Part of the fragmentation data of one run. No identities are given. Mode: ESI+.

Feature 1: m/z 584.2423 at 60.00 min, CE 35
275.275:113 301.263:138 308.121:194 326.029:155 419.339:158 437.269:999 455.154:720 509.285:320 565.737:128 566.367:457

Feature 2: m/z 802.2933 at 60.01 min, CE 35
570.357:30 580.327:23 598.311:185 599.429:36 655.368:158 656.464:37 673.354:999 674.362:173 727.343:101 784.431:75

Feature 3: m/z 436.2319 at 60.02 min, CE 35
217.200:61 262.160:36 272.329:29 290.298:323 296.091:40 300.312:52 306.132:28 318.160:424 335.047:27 418.302:999

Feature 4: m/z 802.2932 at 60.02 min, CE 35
570.319:46 580.226:37 597.414:23 598.403:229 655.391:191 672.214:108 673.337:999 727.366:109 784.398:90

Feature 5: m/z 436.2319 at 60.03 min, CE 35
217.202:83 262.264:41 290.234:385 291.320:80 296.100:60 300.241:51 318.212:497 319.289:104 418.346:999 419.362:276

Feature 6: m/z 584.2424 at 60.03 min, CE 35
275.267:105 301.252:69 308.130:125 326.138:83 352.290:70 419.228:97 437.262:999 455.195:547 509.311:203 566.322:256

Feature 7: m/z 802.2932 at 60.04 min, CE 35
570.369:32 580.418:23 598.338:197 599.321:36 655.425:140 656.474:29 673.389:999 674.348:159 727.353:96 784.417:70

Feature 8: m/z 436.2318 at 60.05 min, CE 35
189.095:36 217.228:56 262.242:34 290.217:319 296.050:29 300.238:51 306.247:26 318.181:377 335.185:31 418.331:999

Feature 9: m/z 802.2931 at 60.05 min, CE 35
570.458:43 597.577:33 598.316:234 655.312:181 672.635:158 673.374:999 709.416:24 727.379:97 783.821:28 784.472:57

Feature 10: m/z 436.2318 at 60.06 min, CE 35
217.150:92 262.128:54 290.227:372 291.278:113 296.207:53 300.354:56 318.203:520 319.285:138 418.311:999 419.293:397

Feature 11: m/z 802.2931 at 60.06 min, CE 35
570.360:31 598.274:188 599.385:49 655.394:132 656.384:40 673.318:999 674.343:206 727.332:100 728.356:27 784.391:67

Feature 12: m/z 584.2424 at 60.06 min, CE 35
274.094:75 275.292:51 308.144:78 326.196:62 352.300:56 419.343:61 437.240:999 455.247:317 509.385:194 566.330:183

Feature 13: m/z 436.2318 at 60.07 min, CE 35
189.144:30 217.249:69 262.218:34 290.174:310 296.197:29 300.217:44 318.249:440 335.199:35 400.418:29 418.362:999

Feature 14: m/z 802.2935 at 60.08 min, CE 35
570.452:34 598.215:215 655.357:113 673.260:999 727.409:96 784.432:65

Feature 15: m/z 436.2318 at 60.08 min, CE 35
217.171:86 262.161:51 290.265:399 291.247:83 300.242:75 318.217:498 319.309:110 335.076:46 418.361:999 419.433:289

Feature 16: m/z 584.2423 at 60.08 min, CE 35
274.170:70 275.173:41 301.195:33 308.057:32 352.209:46 437.250:999 455.125:245 509.419:142 565.620:31 566.363:106

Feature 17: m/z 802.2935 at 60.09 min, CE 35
570.344:30 598.304:185 599.331:46 655.424:133 656.394:35 673.375:999 674.423:202 727.383:92 728.313:23 784.388:70

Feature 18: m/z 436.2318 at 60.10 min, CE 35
217.194:56 262.271:52 272.248:32 290.175:306 296.240:27 300.243:46 306.216:32 318.146:420 400.410:24 418.310:999

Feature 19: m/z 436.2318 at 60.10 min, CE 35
217.227:83 262.262:42 290.195:380 291.254:75 300.250:71 318.218:523 319.241:94 335.266:47 418.322:999 419.385:248

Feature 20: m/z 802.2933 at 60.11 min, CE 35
457.313:24 570.302:43 580.400:29 597.569:38 598.326:238 655.403:157 672.602:148 673.388:999 727.359:122 784.408:86

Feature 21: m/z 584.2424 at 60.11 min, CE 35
274.129:68 275.278:23 308.184:25 352.171:45 419.283:26 436.031:27 437.296:999 455.242:179 509.477:129 566.382:77

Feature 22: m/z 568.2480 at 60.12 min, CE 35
420.403:50 421.307:167 437.257:216 438.280:799 439.336:149 475.383:37 492.339:185 493.339:59 549.598:276 550.286:999

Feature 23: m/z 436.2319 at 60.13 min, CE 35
217.243:61 262.297:31 272.225:22 290.257:303 296.143:24 300.255:55 318.311:417 335.347:24 400.402:22 418.305:999

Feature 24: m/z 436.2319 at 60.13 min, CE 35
217.165:92 262.282:44 290.210:366 291.324:70 296.159:44 300.226:69 318.164:494 319.192:95 418.286:999 419.313:278

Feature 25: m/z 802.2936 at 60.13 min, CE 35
457.383:24 570.424:38 598.245:222 654.711:27 655.439:135 672.508:115 673.371:999 709.333:24 727.357:116 784.454:79

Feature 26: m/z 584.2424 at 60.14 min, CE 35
274.093:71 308.084:21 352.170:49 419.249:21 437.256:999 455.144:187 508.785:21 509.471:94 566.328:58

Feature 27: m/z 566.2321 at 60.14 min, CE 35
271.095:52 291.300:56 334.162:35 345.311:47 419.292:64 437.239:999 491.267:229 548.325:174 549.353:35

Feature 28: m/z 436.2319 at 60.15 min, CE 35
189.168:31 217.095:69 262.321:37 290.198:319 296.247:31 300.218:48 306.194:35 318.155:426 335.298:29 418.293:999

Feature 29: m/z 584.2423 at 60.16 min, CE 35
274.121:64 308.203:20 352.161:42 419.256:23 437.260:999 455.320:137 509.311:104 566.352:47

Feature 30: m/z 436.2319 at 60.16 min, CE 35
217.163:104 290.214:383 291.262:87 296.180:52 300.242:62 318.204:456 319.197:144 335.272:52 418.371:999 419.342:317

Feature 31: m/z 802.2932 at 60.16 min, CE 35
570.413:31 597.260:24 598.386:214 654.575:23 655.324:127 671.762:42 673.270:999 727.374:108 784.385:75

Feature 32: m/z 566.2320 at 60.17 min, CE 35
271.091:43 291.299:49 334.219:29 345.228:50 419.295:58 437.250:999 490.829:28 491.435:172 548.271:154 549.393:36

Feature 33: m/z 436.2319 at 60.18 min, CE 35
189.050:31 217.264:54 262.271:50 290.263:295 296.148:31 300.302:45 306.191:36 318.182:431 335.147:42 418.265:999

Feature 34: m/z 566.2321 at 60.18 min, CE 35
271.090:41 291.226:49 334.285:26 345.172:55 419.262:62 437.232:999 491.340:229 548.296:147 549.400:39

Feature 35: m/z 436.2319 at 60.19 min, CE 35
217.145:99 262.238:58 290.200:381 291.218:81 296.120:50 300.229:84 318.171:520 319.191:95 418.313:999 419.297:256

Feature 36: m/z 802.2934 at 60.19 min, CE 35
570.431:37 580.339:27 597.512:36 598.319:179 654.533:38 655.405:130 671.430:25 673.251:999 727.414:93 784.386:83

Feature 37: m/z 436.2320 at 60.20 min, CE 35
189.208:37 217.205:75 262.175:35 272.316:30 289.682:37 290.344:297 300.215:62 306.236:35 318.211:459 418.262:999

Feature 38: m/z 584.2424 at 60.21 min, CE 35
181.040:20 274.125:60 352.247:36 437.234:999 454.659:26 455.314:157 509.251:110 566.328:40

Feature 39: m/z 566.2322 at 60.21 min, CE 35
271.110:39 291.252:50 334.213:29 345.176:44 419.241:56 420.318:21 437.264:999 491.275:237 548.325:133 549.434:37

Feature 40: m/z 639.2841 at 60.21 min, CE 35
216.049:125 318.310:120 345.214:109 406.317:180 474.334:556 475.371:263 492.289:845 493.280:199 620.837:217 621.497:999

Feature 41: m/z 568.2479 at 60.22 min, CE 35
346.250:38 420.300:47 421.282:108 437.410:306 438.287:999 439.373:143 492.328:253 493.303:54 549.495:272 550.283:694

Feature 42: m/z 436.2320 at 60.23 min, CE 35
189.116:30 217.135:67 262.284:41 290.241:358 296.110:31 300.221:54 306.179:49 318.171:458 417.488:126 418.340:999

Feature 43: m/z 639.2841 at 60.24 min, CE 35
199.062:77 216.014:110 252.018:74 345.237:97 406.254:153 474.317:496 475.421:213 492.305:749 493.312:156 621.309:999

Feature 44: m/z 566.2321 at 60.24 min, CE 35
271.104:40 291.198:38 334.170:29 345.197:58 419.284:55 437.281:999 491.289:252 548.316:136 549.429:34

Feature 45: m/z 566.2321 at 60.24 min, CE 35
403.304:39 420.323:48 421.278:142 437.287:304 438.329:999 439.446:147 492.367:265 493.419:71 549.525:232 550.310:939

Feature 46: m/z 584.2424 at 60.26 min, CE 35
274.105:60 352.157:36 437.235:999 455.112:165 509.344:95 566.375:45

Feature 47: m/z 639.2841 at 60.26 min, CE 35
216.051:93 252.220:76 318.249:86 345.176:134 406.304:139 474.314:489 475.415:242 492.351:683 493.316:120 621.350:999

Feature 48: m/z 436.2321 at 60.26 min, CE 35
189.183:32 217.202:73 262.189:41 272.240:39 290.223:315 300.311:55 306.286:51 318.235:466 417.428:136 418.354:999

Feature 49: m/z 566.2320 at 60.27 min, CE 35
271.129:36 291.136:50 334.249:31 345.289:52 419.273:47 437.260:999 491.291:247 548.303:139 549.406:34

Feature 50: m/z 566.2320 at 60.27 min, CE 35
403.272:41 420.499:57 421.333:111 437.297:287 438.291:992 439.379:150 492.361:231 493.438:55 549.501:235 550.318:999

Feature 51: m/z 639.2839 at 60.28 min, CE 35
216.058:109 318.310:99 345.075:157 406.233:159 474.274:595 475.367:254 492.265:796 493.323:140 620.719:152 621.400:999

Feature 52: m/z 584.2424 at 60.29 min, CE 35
274.093:66 308.108:23 310.152:29 352.128:42 419.300:20 437.263:999 455.148:186 509.405:96 566.390:48

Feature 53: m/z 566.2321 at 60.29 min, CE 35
271.077:43 291.228:56 334.158:31 345.160:43 419.261:61 437.198:999 490.734:21 491.399:243 548.380:129 549.378:36

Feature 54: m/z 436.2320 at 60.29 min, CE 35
217.239:72 272.264:30 290.190:316 300.189:40 306.178:62 318.166:398 335.265:28 400.313:27 417.340:191 418.322:999

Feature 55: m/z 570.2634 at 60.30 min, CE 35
205.074:31 243.177:228 372.321:47 405.324:24 423.239:289 441.342:23 477.294:71 535.431:26 551.448:225 552.325:999

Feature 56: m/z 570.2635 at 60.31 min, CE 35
205.108:31 243.178:219 372.316:51 405.381:26 423.212:253 441.285:28 477.297:94 535.405:39 551.476:168 552.348:999

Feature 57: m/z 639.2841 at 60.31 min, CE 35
216.037:105 318.269:94 345.100:126 406.383:150 474.309:645 475.377:252 492.242:752 493.290:171 620.811:206 621.440:999

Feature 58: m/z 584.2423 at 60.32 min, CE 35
274.135:55 308.173:29 310.107:42 352.258:42 437.227:999 454.659:45 455.313:139 509.331:98 565.818:35 566.425:50

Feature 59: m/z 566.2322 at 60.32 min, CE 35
271.196:44 291.187:52 334.231:23 345.207:50 419.292:60 437.257:999 491.329:317 547.621:27 548.382:129 549.442:51

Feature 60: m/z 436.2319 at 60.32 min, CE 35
189.089:32 217.222:72 262.176:48 290.301:257 300.249:44 306.237:72 318.299:384 335.218:30 417.338:256 418.292:999

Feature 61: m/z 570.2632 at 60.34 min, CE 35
205.101:26 243.160:205 372.301:50 405.334:26 423.208:225 441.277:22 477.337:80 535.315:29 552.224:999

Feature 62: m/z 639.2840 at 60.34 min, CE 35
216.003:120 318.338:84 345.164:121 406.399:130 474.310:550 475.312:207 492.311:709 493.348:128 620.668:101 621.430:999

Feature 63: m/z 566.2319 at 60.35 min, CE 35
257.251:25 271.100:57 291.146:52 334.279:27 345.205:45 419.301:58 437.241:999 491.285:347 548.303:195 549.412:53

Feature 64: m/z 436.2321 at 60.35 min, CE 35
217.196:67 262.233:37 288.217:39 290.167:277 300.307:46 306.213:79 318.180:375 335.198:36 417.322:325 418.307:999

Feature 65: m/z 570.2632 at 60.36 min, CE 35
205.077:30 243.254:216 372.352:54 423.212:208 441.278:27 477.380:75 534.417:21 535.449:23 552.214:999

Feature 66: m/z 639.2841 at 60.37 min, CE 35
199.063:91 216.079:95 345.325:105 406.334:140 474.334:521 475.277:228 491.679:115 492.362:605 493.422:138 621.291:999

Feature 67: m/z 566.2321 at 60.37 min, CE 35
271.089:51 291.167:47 345.305:47 386.294:34 419.297:56 420.365:32 437.247:999 491.276:407 548.334:192 549.349:75

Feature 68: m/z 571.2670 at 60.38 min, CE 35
205.026:27 243.215:196 244.232:46 372.369:43 423.246:239 424.366:55 441.204:31 477.313:79 552.287:999 553.343:289

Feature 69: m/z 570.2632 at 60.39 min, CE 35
205.031:26 243.184:209 372.279:54 405.408:21 423.247:222 477.269:72 535.333:31 552.236:999

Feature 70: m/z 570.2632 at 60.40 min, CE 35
205.036:26 243.142:192 372.337:36 423.261:213 424.238:35 441.227:27 477.254:61 535.335:29 552.322:999 553.314:182

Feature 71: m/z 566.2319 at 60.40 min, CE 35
257.159:28 271.105:72 291.200:56 345.249:47 386.290:48 419.291:59 437.248:999 491.257:421 548.379:208 549.430:75

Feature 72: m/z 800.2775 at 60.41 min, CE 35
550.337:73 568.386:147 578.294:194 595.812:156 596.444:414 653.279:941 670.467:124 671.274:999 725.352:142 782.347:131

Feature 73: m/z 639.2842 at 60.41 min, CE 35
199.106:73 216.104:102 252.133:70 345.243:99 406.209:144 474.278:524 475.311:194 492.264:694 493.313:116 621.322:999

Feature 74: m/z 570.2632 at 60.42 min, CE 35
205.074:25 243.163:206 372.263:52 405.256:22 423.238:206 477.206:70 535.301:27 552.189:999

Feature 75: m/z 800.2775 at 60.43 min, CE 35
550.269:80 568.387:124 578.264:241 595.819:158 596.425:340 653.277:999 670.766:281 671.388:686 725.341:124 782.481:111

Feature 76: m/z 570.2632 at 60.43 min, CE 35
205.138:24 243.168:197 372.302:34 423.282:224 424.378:34 441.214:31 477.310:63 535.373:26 552.353:999 553.391:181

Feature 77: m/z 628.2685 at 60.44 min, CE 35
274.138:49 378.229:28 396.082:29 403.267:38 421.221:202 481.219:999 499.134:253 553.352:155 568.310:47 610.377:40

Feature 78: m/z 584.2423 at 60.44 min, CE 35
274.106:63 308.172:129 310.312:58 326.040:100 437.228:999 454.558:66 455.288:260 509.281:129 565.476:141 566.411:353

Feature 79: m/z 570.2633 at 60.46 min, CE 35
205.083:37 243.233:209 372.278:57 405.266:23 423.199:270 477.383:82 534.349:28 535.411:25 551.267:102 552.332:999

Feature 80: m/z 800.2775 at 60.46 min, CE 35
455.347:70 550.389:75 568.406:138 578.321:236 596.327:457 653.293:999 670.785:226 671.475:737 725.429:115 782.499:123

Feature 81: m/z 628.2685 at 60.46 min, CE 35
274.163:47 396.234:34 403.366:43 421.303:221 463.416:30 481.249:999 499.193:261 553.376:156 568.246:52 610.480:37

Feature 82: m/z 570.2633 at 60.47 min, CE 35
204.985:35 243.180:195 372.282:42 423.258:213 424.273:27 441.245:31 477.262:57 535.327:20 552.328:999 553.337:138

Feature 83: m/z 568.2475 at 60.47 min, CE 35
243.173:55 259.248:65 421.299:234 438.271:209 439.286:147 475.438:58 492.313:105 493.380:75 549.777:312 550.383:999

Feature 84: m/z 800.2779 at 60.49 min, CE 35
455.408:91 568.400:118 578.260:242 595.807:157 596.437:309 653.274:999 670.780:252 671.398:799 725.317:129 782.465:94

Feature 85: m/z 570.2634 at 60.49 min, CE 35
205.017:29 243.263:235 372.299:51 422.685:60 423.406:190 441.212:37 477.365:75 535.394:29 551.438:223 552.345:999

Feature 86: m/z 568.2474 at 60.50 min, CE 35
322.086:56 403.307:53 421.296:202 437.465:45 438.303:118 439.272:144 475.268:48 492.354:67 493.394:53 550.190:999

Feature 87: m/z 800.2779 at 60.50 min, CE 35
568.396:115 578.300:219 579.284:86 596.267:428 653.347:878 654.363:226 671.306:999 672.400:184 725.335:137 782.367:91

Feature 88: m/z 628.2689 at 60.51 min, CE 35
274.232:50 403.417:33 421.223:192 480.668:106 481.309:999 498.602:36 499.356:236 553.411:111 568.361:44 610.439:44

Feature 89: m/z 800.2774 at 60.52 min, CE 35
527.398:57 550.264:76 568.424:91 578.315:210 595.392:59 596.275:413 653.269:833 671.194:999 725.501:94 782.348:94

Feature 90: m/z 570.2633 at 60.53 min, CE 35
205.154:37 243.179:218 372.391:51 422.330:49 423.368:232 440.285:45 441.265:63 477.354:78 551.336:309 552.316:999

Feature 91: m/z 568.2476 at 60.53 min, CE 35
259.206:55 322.087:44 403.241:42 421.258:216 438.386:132 439.381:155 475.389:50 492.330:52 493.343:74 550.226:999

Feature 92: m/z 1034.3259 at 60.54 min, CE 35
536.252:157 542.351:146 611.255:417 722.499:110 740.307:428 887.410:282 905.474:178 941.367:96 1015.569:264 1016.441:999

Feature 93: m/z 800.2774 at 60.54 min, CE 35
568.358:97 578.286:176 596.271:488 597.319:93 653.349:737 654.360:187 671.286:999 672.380:197 725.229:119 782.338:95

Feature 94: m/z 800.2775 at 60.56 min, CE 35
455.240:64 550.414:62 568.388:92 578.220:211 595.274:48 596.265:470 653.289:776 671.248:999 725.511:87 782.337:102

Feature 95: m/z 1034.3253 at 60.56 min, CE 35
536.237:134 542.299:117 611.301:335 665.237:84 722.316:105 740.329:403 887.512:290 905.355:222 1015.577:234 1016.473:999

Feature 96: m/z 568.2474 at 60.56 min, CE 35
259.200:63 322.114:68 403.384:52 421.283:268 438.325:103 439.329:276 475.324:59 493.338:86 549.553:97 550.271:999

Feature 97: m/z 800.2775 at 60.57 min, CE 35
578.261:171 579.304:79 596.262:462 597.268:91 653.322:568 654.354:162 671.270:999 672.332:176 725.288:111 782.377:88

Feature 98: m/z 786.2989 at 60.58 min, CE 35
304.069:63 361.119:102 379.130:189 508.306:178 513.354:49 527.281:221 582.331:56 639.441:67 657.341:999 768.418:148

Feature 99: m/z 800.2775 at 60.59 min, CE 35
509.396:65 568.426:78 578.323:171 595.597:115 596.299:460 653.352:552 670.472:136 671.276:999 725.228:121 782.490:93

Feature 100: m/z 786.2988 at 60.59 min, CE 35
304.190:69 361.215:75 379.236:148 508.260:146 513.356:42 527.341:215 582.384:63 639.417:62 657.334:999 768.539:150

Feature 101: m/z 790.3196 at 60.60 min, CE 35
433.205:240 579.328:201 611.261:577 625.375:256 629.325:507 643.422:320 660.855:271 661.519:625 715.497:584 758.287:999

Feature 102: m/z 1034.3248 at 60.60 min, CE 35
536.127:154 542.213:114 611.349:373 722.347:112 739.779:142 740.384:303 887.411:299 905.484:227 1015.578:251 1016.428:999

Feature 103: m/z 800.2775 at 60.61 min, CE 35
578.294:111 579.286:82 596.227:470 597.237:107 653.346:376 654.343:136 671.287:999 672.412:225 725.256:97 782.352:81

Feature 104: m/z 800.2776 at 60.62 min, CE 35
509.290:72 568.392:74 578.343:182 595.564:69 596.323:522 653.363:438 670.401:149 671.301:999 725.410:133 782.522:82

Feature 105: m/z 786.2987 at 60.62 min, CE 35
304.149:71 361.152:84 379.173:196 508.266:162 527.311:330 582.367:63 639.428:65 656.628:120 657.427:999 768.433:212

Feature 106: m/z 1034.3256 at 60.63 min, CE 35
536.249:143 542.316:111 611.366:353 722.451:111 739.546:86 740.360:416 887.484:369 905.447:234 1015.489:325 1016.456:999

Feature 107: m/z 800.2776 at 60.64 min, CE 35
578.320:127 579.294:65 596.241:478 597.285:98 653.377:317 654.343:89 671.256:999 672.363:195 725.297:106 782.387:81

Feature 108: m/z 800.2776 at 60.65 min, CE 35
509.370:70 578.270:183 595.406:87 596.353:603 653.292:387 654.290:77 670.657:149 671.323:999 725.353:85 782.422:102

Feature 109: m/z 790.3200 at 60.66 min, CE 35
433.241:240 579.401:172 611.305:507 625.412:255 629.206:688 643.396:443 660.762:229 661.388:770 715.529:584 758.301:999

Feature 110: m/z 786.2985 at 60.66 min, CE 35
279.154:54 304.133:74 361.222:69 379.241:151 508.268:157 527.285:320 582.319:56 639.428:59 657.338:999 768.419:183

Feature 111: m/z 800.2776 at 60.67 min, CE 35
509.254:72 578.321:125 579.300:71 596.276:490 597.276:90 653.385:314 654.345:95 671.325:999 672.298:170 725.298:103

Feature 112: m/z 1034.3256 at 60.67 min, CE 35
536.235:164 542.194:121 611.184:473 722.360:117 740.336:353 886.711:93 887.507:331 905.352:219 1015.526:231 1016.507:999

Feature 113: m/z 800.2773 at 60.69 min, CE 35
509.266:75 568.485:49 578.346:130 579.305:56 596.158:540 636.455:37 653.379:255 671.218:999 725.394:108 782.569:58

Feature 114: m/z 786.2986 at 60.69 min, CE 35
304.197:65 379.219:155 508.297:143 513.390:64 527.315:385 582.366:63 639.456:67 656.583:116 657.490:999 768.516:200

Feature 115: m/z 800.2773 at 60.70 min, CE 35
578.345:112 579.317:78 596.252:527 597.316:101 653.349:266 654.334:85 671.274:999 672.303:207 725.321:110 782.429:74

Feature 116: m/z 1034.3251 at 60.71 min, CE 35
536.245:188 542.270:142 611.286:424 722.336:102 740.312:417 887.441:412 905.373:261 998.479:105 1015.640:312 1016.466:999

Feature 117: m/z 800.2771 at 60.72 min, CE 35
509.335:78 578.295:121 579.352:48 595.633:81 596.260:450 636.354:45 653.306:290 671.193:999 725.323:114 782.370:69

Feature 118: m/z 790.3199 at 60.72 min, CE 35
433.413:240 579.285:245 593.322:164 611.257:594 625.358:279 629.280:835 643.426:431 661.419:885 715.542:685 758.377:999

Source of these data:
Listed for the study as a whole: Petroselinum crispum, blank sample
Instrument: LTQ-FT (Thermo Fisher Scientific)
Sample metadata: cultivar: Paramount; organism: Petroselinum crispum; tissue: root
Dataset: LC-MS analysis of parsley
